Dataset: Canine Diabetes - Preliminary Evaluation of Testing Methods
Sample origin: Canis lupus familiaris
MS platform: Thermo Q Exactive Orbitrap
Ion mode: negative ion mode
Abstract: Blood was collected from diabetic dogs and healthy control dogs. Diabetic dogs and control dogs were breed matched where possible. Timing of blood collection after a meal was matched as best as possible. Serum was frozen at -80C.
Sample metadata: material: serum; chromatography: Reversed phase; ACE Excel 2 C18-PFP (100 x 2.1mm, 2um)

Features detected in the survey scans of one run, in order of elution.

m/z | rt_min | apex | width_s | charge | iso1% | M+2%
332.0622 | 3.37 | 5.1e4 | 5 | - | - | -
258.1456 | 3.37 | 4.9e4 | 4 | - | - | -
451.1106 | 3.37 | 4.5e4 | 5 | - | - | -
286.0568 | 3.37 | 4.3e4 | 5 | - | - | -
209.9757 | 3.37 | 4.0e4 | 6 | - | - | -
145.0506 | 3.37 | 4.0e4 | 8 | - | - | -
258.0617 | 3.37 | 3.9e4 | 5 | - | - | -
461.0650 | 3.37 | 3.7e4 | 4 | - | - | -
405.1041 | 3.37 | 3.7e4 | 5 | - | - | -
384.0030 | 3.37 | 3.6e4 | 6 | - | - | -
300.0254 | 3.37 | 3.1e4 | 6 | - | - | -
242.0670 | 3.38 | 4.2e5 | 6 | 1 | 11 | -
310.0245 | 3.38 | 2.4e5 | 6 | 1 | 13 | -
210.9721 | 3.38 | 1.7e5 | 6 | - | - | -
354.0142 | 3.38 | 1.4e5 | 6 | - | - | -
196.0615 | 3.38 | 1.0e5 | 5 | - | - | -
292.0439 | 3.38 | 1.0e5 | 6 | - | - | -
131.9986 | 3.38 | 7.5e4 | 6 | - | - | -
288.9498 | 3.38 | 7.3e4 | 6 | 1 | 9 | -
323.9811 | 3.38 | 5.8e4 | 6 | 1 | 26 | -
378.0115 | 3.38 | 5.3e4 | 8 | - | - | -
226.0719 | 3.38 | 3.6e4 | 5 | - | - | -
304.0674 | 3.38 | 3.5e4 | 6 | - | - | -
270.9392 | 3.38 | 3.3e4 | 6 | - | - | -
334.0048 | 3.38 | 3.2e4 | 7 | - | - | -
149.0091 | 3.38 | 3.2e4 | 18 | - | - | -
216.0430 | 3.38 | 3.1e4 | 4 | - | - | -
398.0041 | 3.38 | 3.1e4 | 6 | - | - | -
316.0416 | 3.40 | 1.0e5 | 8 | 1 | 16 | -
162.9824 | 3.40 | 9.8e4 | 17 | - | - | -
325.9968 | 3.40 | 7.6e4 | 7 | - | - | -
97.0039 | 3.40 | 6.2e4 | 7 | - | - | -
212.9677 | 3.40 | 5.6e4 | 7 | - | - | -
360.0323 | 3.40 | 5.0e4 | 6 | - | - | -
102.0195 | 3.40 | 4.2e4 | 11 | - | - | -
299.9957 | 3.40 | 3.3e4 | 6 | - | - | -
119.9469 | 3.42 | 4.1e4 | 10 | - | - | -
121.0296 | 3.45 | 1.7e5 | 31 | 1 | 5 | -
144.0666 | 3.45 | 7.0e4 | 7 | - | - | -
177.0226 | 3.53 | 3.8e4 | 6 | - | - | -
179.0384 | 3.57 | 1.6e5 | 9 | - | - | -
88.9014 | 3.57 | 3.7e4 | 7 | - | - | -
227.1037 | 3.58 | 8.0e4 | 6 | - | - | -
130.0509 | 3.58 | 3.5e4 | 9 | - | - | -
263.0229 | 3.62 | 2.1e5 | 16 | 1 | 10 | -
129.0194 | 3.62 | 1.1e5 | 11 | - | - | -
196.9206 | 3.62 | 9.0e4 | 162 | - | - | -
340.9373 | 3.62 | 3.5e4 | 34 | - | - | -
157.9787 | 3.62 | 3.3e4 | 44 | - | - | -
202.9414 | 3.65 | 2.2e5 | 262 | - | - | -
115.0402 | 3.66 | 5.5e4 | 8 | - | - | -
145.0506 | 3.69 | 1.9e5 | 6 | - | - | -
88.8992 | 3.70 | 1.1e5 | 3 | - | - | -
156.9626 | 3.70 | 3.9e4 | 169 | - | - | -
89.0749 | 3.72 | 8.8e4 | 5 | - | - | -
164.8360 | 3.73 | 5.6e4 | 27 | - | - | -
230.0467 | 3.74 | 5.6e4 | 5 | - | - | -
162.0594 | 3.76 | 2.4e5 | 6 | 1 | 9 | 4
114.0561 | 3.77 | 4.3e4 | 6 | - | - | -
202.1197 | 3.80 | 3.3e4 | 6 | - | - | -
142.0509 | 3.81 | 1.1e5 | 7 | - | - | -
150.9628 | 3.82 | 8.4e4 | 278 | - | - | -
89.0097 | 3.84 | 2.2e5 | 30 | - | - | -
219.0774 | 3.84 | 1.3e5 | 6 | 1 | 14 | -
89.0749 | 3.88 | 9.3e4 | 8 | - | - | -
88.8991 | 3.91 | 1.0e5 | 7 | - | - | -
143.0348 | 3.91 | 5.2e4 | 7 | - | - | -
198.9363 | 3.92 | 1.6e5 | 171 | - | - | -
88.9651 | 3.95 | 2.4e5 | 23 | - | - | -
203.9832 | 3.97 | 4.2e4 | 65 | - | - | -
266.9448 | 3.99 | 5.6e4 | 19 | - | - | -
92.0067 | 4.00 | 1.4e5 | 46 | - | - | -
195.8107 | 4.00 | 5.8e4 | 17 | - | - | -
257.9770 | 4.00 | 3.4e4 | 13 | - | - | -
204.9803 | 4.01 | 3.2e5 | 22 | 1 | 5 | -
222.9915 | 4.01 | 3.8e4 | 14 | - | - | -
189.0567 | 4.02 | 5.2e4 | 8 | - | - | -
199.8048 | 4.02 | 4.3e4 | 13 | - | - | -
324.9864 | 4.02 | 3.1e4 | 13 | - | - | -
368.9509 | 4.02 | 3.1e4 | 11 | - | - | -
400.9615 | 4.04 | 1.7e5 | 12 | 1 | 19 | -
246.9450 | 4.04 | 1.1e5 | 18 | - | - | -
197.8080 | 4.04 | 8.0e4 | 12 | - | - | -
412.9406 | 4.04 | 7.4e4 | 17 | - | - | -
79.9566 | 4.05 | 1.9e5 | 11 | - | - | -
424.0379 | 4.05 | 8.4e4 | 9 | 1 | 26 | -
256.9737 | 4.06 | 4.1e5 | 16 | - | - | -
298.9167 | 4.06 | 2.8e5 | 88 | 1 | 16 | -
406.9236 | 4.06 | 1.5e5 | 15 | 1 | 14 | -
109.0287 | 4.06 | 1.5e5 | 15 | - | - | -
202.9654 | 4.06 | 1.1e5 | 15 | - | - | -
278.9800 | 4.06 | 1.0e5 | 29 | - | - | -
362.9343 | 4.06 | 8.7e4 | 14 | - | - | -
108.0211 | 4.06 | 8.3e4 | 15 | - | - | -
210.9676 | 4.06 | 8.2e4 | 14 | - | - | -
123.0088 | 4.06 | 5.5e4 | 17 | - | - | -
220.9757 | 4.06 | 4.1e4 | 13 | - | - | -
328.9584 | 4.06 | 3.9e4 | 14 | - | - | -
258.9698 | 4.06 | 3.8e4 | 13 | - | - | -
185.0430 | 4.08 | 8.9e4 | 6 | - | - | -
378.9798 | 4.08 | 6.3e4 | 10 | - | - | -
352.9309 | 4.08 | 5.0e4 | 229 | - | - | -
247.0136 | 4.08 | 3.4e4 | 5 | - | - | -
318.9440 | 4.09 | 1.3e5 | 17 | - | - | -
153.0228 | 4.09 | 9.5e4 | 12 | - | - | -
250.9866 | 4.09 | 9.1e4 | 14 | - | - | -
189.9741 | 4.09 | 5.1e4 | 16 | - | - | -
518.9005 | 4.09 | 4.9e4 | 16 | - | - | -
308.9154 | 4.09 | 4.3e4 | 34 | - | - | -
170.8331 | 4.09 | 3.3e4 | 9 | - | - | -
903.6545 | 4.09 | 3.1e4 | 15 | - | - | -
334.9209 | 4.10 | 1.2e5 | 249 | - | - | -
324.9614 | 4.10 | 5.2e4 | 15 | - | - | -
203.9730 | 4.10 | 3.5e4 | 10 | - | - | -
248.9418 | 4.10 | 3.4e4 | 13 | - | - | -
422.8962 | 4.13 | 3.2e4 | 10 | - | - | -
260.0232 | 4.16 | 2.2e5 | 9 | 1 | 13 | -
188.0928 | 4.22 | 1.2e5 | 6 | - | - | -
88.8990 | 4.26 | 9.6e4 | 10 | - | - | -
115.0401 | 4.28 | 3.1e4 | 34 | - | - | -
142.0509 | 4.31 | 6.5e4 | 7 | - | - | -
128.0354 | 4.36 | 7.2e4 | 8 | - | - | -
374.9127 | 4.36 | 5.1e4 | 112 | - | - | -
89.0763 | 4.38 | 8.7e4 | 8 | - | - | -
88.9012 | 4.38 | 7.1e4 | 11 | - | - | -
157.9787 | 4.41 | 3.4e4 | 17 | - | - | -
244.9285 | 4.41 | 3.1e4 | 29 | - | - | -
312.8953 | 4.42 | 4.3e4 | 180 | - | - | -
306.0832 | 4.44 | 3.2e4 | 6 | - | - | -
216.0877 | 4.45 | 1.5e5 | 7 | 1 | 13 | -
256.9010 | 4.45 | 3.1e4 | 25 | - | - | -
146.9612 | 4.46 | 2.6e5 | 346 | - | - | -
302.8983 | 4.49 | 3.5e4 | 66 | - | - | -
178.9577 | 4.52 | 8.2e4 | 333 | - | - | -
530.8801 | 4.52 | 3.9e4 | 109 | - | - | -
143.0350 | 4.52 | 3.1e4 | 13 | - | - | -
240.9106 | 4.55 | 8.6e4 | 204 | - | - | -
284.9176 | 4.57 | 6.9e4 | 227 | - | - | -
89.0096 | 4.61 | 2.3e5 | 65 | - | - | -
144.9450 | 4.61 | 3.3e4 | 126 | - | - | -
89.0754 | 4.62 | 1.4e5 | 4 | - | - | -
88.8986 | 4.62 | 8.0e4 | 6 | - | - | -
170.9420 | 4.62 | 3.5e4 | 43 | - | - | -
231.9782 | 4.64 | 5.1e4 | 98 | - | - | -
255.8220 | 4.66 | 5.8e4 | 13 | - | - | -
257.8191 | 4.66 | 5.6e4 | 12 | - | - | -
197.8079 | 4.66 | 3.6e4 | 13 | - | - | -
160.8420 | 4.68 | 2.5e5 | 18 | - | - | -
164.8360 | 4.68 | 7.1e4 | 17 | - | - | -
382.0990 | 4.69 | 2.3e5 | 9 | 1 | 13 | -
202.9694 | 4.69 | 6.0e4 | 121 | - | - | -
162.8391 | 4.70 | 2.3e5 | 18 | - | - | -
131.0350 | 4.70 | 1.4e5 | 7 | - | - | -
176.9360 | 4.70 | 7.5e4 | 303 | - | - | -
230.9757 | 4.73 | 3.7e4 | 102 | - | - | -
88.9005 | 4.74 | 8.5e4 | 5 | - | - | -
89.0237 | 4.77 | 1.8e5 | 36 | - | - | -
186.9648 | 4.78 | 1.7e5 | 270 | - | - | -
100.9879 | 4.79 | 1.6e5 | 67 | - | - | -
84.9903 | 4.79 | 1.6e5 | 336 | - | - | -
256.9551 | 4.79 | 5.7e4 | 116 | - | - | -
222.9470 | 4.85 | 8.9e4 | 268 | - | - | -
172.9405 | 4.87 | 2.4e5 | 309 | 1 | 3 | -
240.9278 | 4.87 | 1.3e5 | 171 | - | - | -
152.9586 | 4.87 | 3.9e4 | 72 | - | - | -
290.9482 | 4.89 | 4.9e4 | 216 | - | - | -
117.0557 | 4.90 | 1.8e5 | 7 | - | - | -
88.8994 | 4.93 | 9.9e4 | 5 | - | - | -
307.9290 | 4.93 | 9.1e4 | 258 | - | - | -
89.0765 | 4.96 | 8.1e4 | 6 | - | - | -
88.9009 | 4.96 | 7.8e4 | 2 | - | - | -
232.0284 | 4.96 | 7.7e4 | 7 | - | - | -
418.9029 | 4.97 | 2.0e5 | 262 | - | - | -
340.9373 | 4.97 | 3.9e4 | 68 | - | - | -
100.9879 | 4.98 | 1.4e5 | 6 | - | - | -
89.0752 | 5.02 | 1.4e5 | 5 | - | - | -
330.9233 | 5.03 | 4.1e4 | 102 | - | - | -
134.9938 | 5.06 | 2.6e5 | 295 | - | - | -
92.0067 | 5.13 | 1.4e5 | 51 | - | - | -
203.0562 | 5.13 | 3.9e4 | 7 | - | - | -
268.9527 | 5.15 | 6.3e4 | 121 | - | - | -
89.0097 | 5.22 | 2.3e5 | 47 | - | - | -
263.9392 | 5.22 | 3.2e4 | 83 | - | - | -
128.9805 | 5.24 | 1.0e5 | 287 | - | - | -
162.9884 | 5.24 | 4.3e4 | 253 | - | - | -
88.9009 | 5.25 | 8.1e4 | 6 | - | - | -
120.0019 | 5.26 | 3.2e4 | 10 | - | - | -
117.0558 | 5.28 | 4.8e4 | 8 | - | - | -
328.9076 | 5.30 | 4.1e4 | 246 | - | - | -
228.9600 | 5.32 | 3.9e5 | 270 | - | - | -
246.9704 | 5.32 | 5.5e4 | 208 | - | - | -
89.0767 | 5.32 | 5.2e4 | 4 | - | - | -
88.8990 | 5.34 | 8.3e4 | 9 | - | - | -
100.9879 | 5.37 | 1.6e5 | 59 | - | - | -
303.0696 | 5.37 | 4.1e4 | 6 | - | - | -
325.0776 | 5.39 | 4.4e4 | 8 | - | - | -
208.9468 | 5.39 | 4.0e4 | 305 | - | - | -
180.9990 | 5.39 | 4.0e4 | 104 | - | - | -
153.0228 | 5.44 | 6.1e4 | 15 | - | - | -
224.9627 | 5.49 | 6.2e4 | 228 | - | - | -
